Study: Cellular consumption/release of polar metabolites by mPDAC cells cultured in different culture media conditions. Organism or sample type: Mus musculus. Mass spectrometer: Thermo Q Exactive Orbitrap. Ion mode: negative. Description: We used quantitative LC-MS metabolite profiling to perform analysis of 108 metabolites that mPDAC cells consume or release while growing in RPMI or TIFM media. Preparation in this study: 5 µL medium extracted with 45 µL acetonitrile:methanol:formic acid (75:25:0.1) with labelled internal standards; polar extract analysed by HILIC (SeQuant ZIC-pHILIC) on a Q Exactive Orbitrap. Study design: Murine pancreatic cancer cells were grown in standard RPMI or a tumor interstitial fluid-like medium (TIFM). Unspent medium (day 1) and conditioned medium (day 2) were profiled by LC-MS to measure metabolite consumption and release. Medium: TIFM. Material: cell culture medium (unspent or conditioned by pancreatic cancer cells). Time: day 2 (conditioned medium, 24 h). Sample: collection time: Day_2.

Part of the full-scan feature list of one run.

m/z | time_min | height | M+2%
856.676 | 1.91 | 3.3e5 | -
396.281 | 1.91 | 2.8e5 | -
313.167 | 1.91 | 2.8e5 | -
283.266 | 1.93 | 7.8e7 | 2
357.304 | 1.93 | 6.6e6 | 3
401.294 | 1.93 | 2.2e6 | -
339.203 | 1.93 | 2.1e6 | -
723.604 | 1.93 | 1.4e6 | 17
255.221 | 1.93 | 1.2e6 | -
713.583 | 1.93 | 8.8e5 | -
687.586 | 1.93 | 6.5e5 | -
298.159 | 1.93 | 6.2e5 | -
387.188 | 1.93 | 5.6e5 | -
159.484 | 1.93 | 4.0e5 | -
669.483 | 1.93 | 3.9e5 | -
783.686 | 1.93 | 3.8e5 | -
741.614 | 1.93 | 3.3e5 | -
715.617 | 1.93 | 3.2e5 | -
373.263 | 1.95 | 3.1e6 | -
695.573 | 1.95 | 2.7e6 | 13
375.315 | 1.95 | 9.2e5 | -
255.246 | 1.95 | 6.7e5 | -
269.251 | 1.95 | 5.0e5 | -
231.168 | 1.95 | 4.3e5 | -
722.607 | 1.95 | 4.2e5 | -
309.177 | 1.95 | 2.8e5 | -
353.219 | 1.95 | 2.6e5 | -
325.187 | 1.97 | 1.2e7 | 5
329.273 | 1.97 | 1.0e7 | 3
365.250 | 1.97 | 1.5e6 | -
685.552 | 1.97 | 9.4e5 | -
96.971 | 1.97 | 8.9e5 | -
293.182 | 1.97 | 8.1e5 | -
297.296 | 1.97 | 7.7e5 | -
436.249 | 1.97 | 7.1e5 | -
420.300 | 1.97 | 5.6e5 | -
205.162 | 1.97 | 3.9e5 | -
255.235 | 1.99 | 1.6e8 | 1
311.171 | 1.99 | 6.4e6 | 2
265.150 | 1.99 | 3.5e6 | 4
297.155 | 1.99 | 3.3e6 | -
393.281 | 1.99 | 3.1e6 | 34
374.248 | 1.99 | 2.1e6 | -
667.540 | 1.99 | 2.0e6 | 13
347.283 | 1.99 | 1.7e6 | 13
694.576 | 1.99 | 8.2e5 | -
356.284 | 1.99 | 7.8e5 | -
659.554 | 1.99 | 7.6e5 | -
367.246 | 1.99 | 6.2e5 | -
683.501 | 1.99 | 5.9e5 | -
666.543 | 1.99 | 5.5e5 | -
273.129 | 1.99 | 5.2e5 | -
159.488 | 1.99 | 3.6e5 | -
321.177 | 1.99 | 3.2e5 | -
423.914 | 1.99 | 3.2e5 | -
303.236 | 1.99 | 2.8e5 | -
227.204 | 2.01 | 2.7e6 | -
372.278 | 2.01 | 7.7e5 | -
269.124 | 2.01 | 5.8e5 | -
655.468 | 2.01 | 4.6e5 | -
281.251 | 2.01 | 4.5e5 | 55
299.312 | 2.01 | 3.6e5 | -
429.198 | 2.01 | 3.1e5 | -
684.554 | 2.01 | 2.7e5 | -
295.280 | 2.03 | 6.6e5 | -
384.315 | 2.03 | 4.5e5 | -
283.140 | 2.03 | 3.6e5 | -
98.968 | 2.03 | 3.0e5 | -
255.277 | 2.03 | 2.9e5 | -
241.219 | 2.03 | 2.7e5 | -
212.981 | 2.04 | 4.4e5 | -
257.178 | 2.06 | 5.1e5 | -
366.253 | 2.06 | 3.7e5 | -
248.082 | 2.06 | 3.3e5 | -
168.991 | 2.08 | 5.0e5 | -
228.207 | 2.10 | 4.2e5 | -
94.981 | 2.12 | 3.9e6 | -
269.141 | 2.16 | 4.4e5 | -
498.293 | 2.20 | 3.7e5 | -
217.054 | 2.22 | 6.7e5 | -
157.125 | 2.22 | 5.3e5 | -
230.999 | 2.26 | 2.6e5 | -
94.981 | 2.40 | 3.9e6 | -
242.178 | 2.40 | 2.9e5 | -
187.009 | 2.44 | 2.3e6 | 5
391.289 | 2.44 | 3.0e5 | -
237.126 | 2.50 | 9.1e5 | -
207.014 | 2.50 | 5.2e5 | -
129.057 | 2.52 | 1.3e7 | 1
188.953 | 2.52 | 3.8e5 | 70
182.047 | 2.53 | 2.9e5 | -
104.000 | 2.55 | 1.1e6 | -
94.981 | 2.59 | 4.1e6 | -
116.929 | 2.59 | 1.1e6 | -
89.025 | 2.59 | 3.0e5 | -
84.010 | 2.65 | 1.1e6 | -
172.959 | 2.70 | 1.1e6 | -
100.986 | 2.72 | 4.7e5 | -
84.010 | 2.74 | 1.1e6 | -
149.002 | 2.74 | 1.1e6 | -
96.971 | 2.74 | 5.3e5 | -
172.993 | 2.74 | 4.9e5 | 5
104.000 | 2.76 | 1.2e6 | -
94.981 | 2.84 | 4.2e6 | -
194.908 | 2.84 | 2.2e6 | -
195.908 | 2.84 | 3.4e5 | -
116.929 | 2.90 | 9.2e5 | -
115.041 | 2.92 | 3.4e5 | -
116.929 | 3.00 | 8.7e5 | -
100.986 | 3.02 | 5.0e5 | -
75.009 | 3.04 | 1.3e6 | -
96.971 | 3.04 | 5.1e5 | -
75.009 | 3.08 | 5.8e6 | -
116.929 | 3.10 | 8.0e5 | -
75.009 | 3.16 | 1.1e7 | 1
75.009 | 3.30 | 1.9e7 | 1
104.000 | 3.34 | 1.5e6 | -
116.929 | 3.42 | 6.7e5 | -
76.013 | 3.42 | 3.4e5 | -
100.986 | 3.44 | 4.6e5 | -
94.981 | 3.46 | 3.9e6 | -
96.971 | 3.46 | 4.5e5 | -
89.025 | 3.50 | 4.2e5 | -
115.041 | 3.52 | 2.6e6 | -
237.126 | 3.52 | 7.8e5 | -
135.972 | 3.52 | 4.7e5 | -
139.065 | 3.52 | 4.2e5 | -
121.042 | 3.54 | 5.3e6 | -
127.062 | 3.54 | 1.1e6 | -
241.085 | 3.54 | 5.9e5 | -
125.037 | 3.54 | 3.5e5 | -
178.052 | 3.56 | 2.7e5 | -
121.031 | 3.58 | 8.4e5 | -
75.009 | 3.62 | 1.0e7 | -
194.057 | 3.62 | 2.7e5 | -
96.971 | 3.64 | 4.2e5 | -
123.903 | 3.66 | 5.1e5 | -
105.937 | 3.66 | 3.1e5 | -
84.010 | 3.82 | 8.5e5 | -
96.971 | 3.82 | 4.4e5 | -
75.009 | 3.88 | 4.9e6 | -
124.992 | 3.88 | 4.9e5 | -
94.981 | 3.92 | 4.1e6 | -
100.986 | 3.92 | 4.8e5 | -
183.068 | 3.94 | 1.4e6 | 1
96.971 | 3.94 | 4.7e5 | -
100.986 | 4.02 | 4.4e5 | -
94.981 | 4.06 | 4.3e6 | -
116.929 | 4.06 | 6.9e5 | -
96.971 | 4.17 | 5.1e5 | -
75.009 | 4.19 | 2.8e6 | -
133.993 | 4.23 | 7.0e5 | 5
100.987 | 4.23 | 4.3e5 | -
116.929 | 4.27 | 7.6e5 | -
111.021 | 4.29 | 1.7e7 | -
192.035 | 4.31 | 4.3e5 | 5
111.021 | 4.35 | 2.0e7 | -
89.025 | 4.39 | 1.0e6 | 2
116.929 | 4.41 | 8.1e5 | -
161.047 | 4.47 | 4.9e6 | 1
89.025 | 4.47 | 1.5e6 | -
96.971 | 4.49 | 4.7e5 | -
94.981 | 4.51 | 4.4e6 | -
204.068 | 4.51 | 3.9e5 | -
94.981 | 4.57 | 4.5e6 | -
103.041 | 4.59 | 2.9e5 | -
96.971 | 4.61 | 4.6e5 | -
100.986 | 4.63 | 4.6e5 | -
242.015 | 4.63 | 2.7e5 | 6
103.041 | 4.71 | 7.3e5 | -
75.009 | 4.71 | 4.2e5 | -
84.010 | 4.73 | 8.8e5 | -
96.971 | 4.79 | 4.2e5 | -
227.999 | 4.81 | 3.2e5 | -
178.052 | 4.85 | 7.8e5 | -
96.971 | 4.85 | 4.5e5 | -
87.009 | 4.89 | 2.1e6 | -
104.000 | 4.91 | 1.4e6 | -
110.977 | 5.01 | 3.2e5 | -
96.971 | 5.05 | 4.9e5 | -
96.971 | 5.13 | 4.2e5 | -
112.053 | 5.15 | 2.7e6 | 1
115.071 | 5.15 | 5.2e5 | -
218.105 | 5.17 | 1.7e6 | 1
84.010 | 5.19 | 9.7e5 | -
227.136 | 5.19 | 3.0e5 | -
100.986 | 5.23 | 4.5e5 | -
100.986 | 5.33 | 4.3e5 | -
327.027 | 5.37 | 6.1e5 | 34
164.073 | 5.45 | 4.6e6 | -
130.052 | 5.45 | 3.7e5 | -
243.064 | 5.47 | 5.6e6 | 1
111.021 | 5.47 | 3.9e6 | 1
104.000 | 5.47 | 1.4e6 | -
306.060 | 5.47 | 1.1e6 | -
408.145 | 5.47 | 6.7e5 | 3
279.041 | 5.47 | 2.8e5 | 41
495.121 | 5.47 | 2.7e5 | -
94.981 | 5.51 | 5.6e6 | -
94.981 | 5.63 | 5.6e6 | -
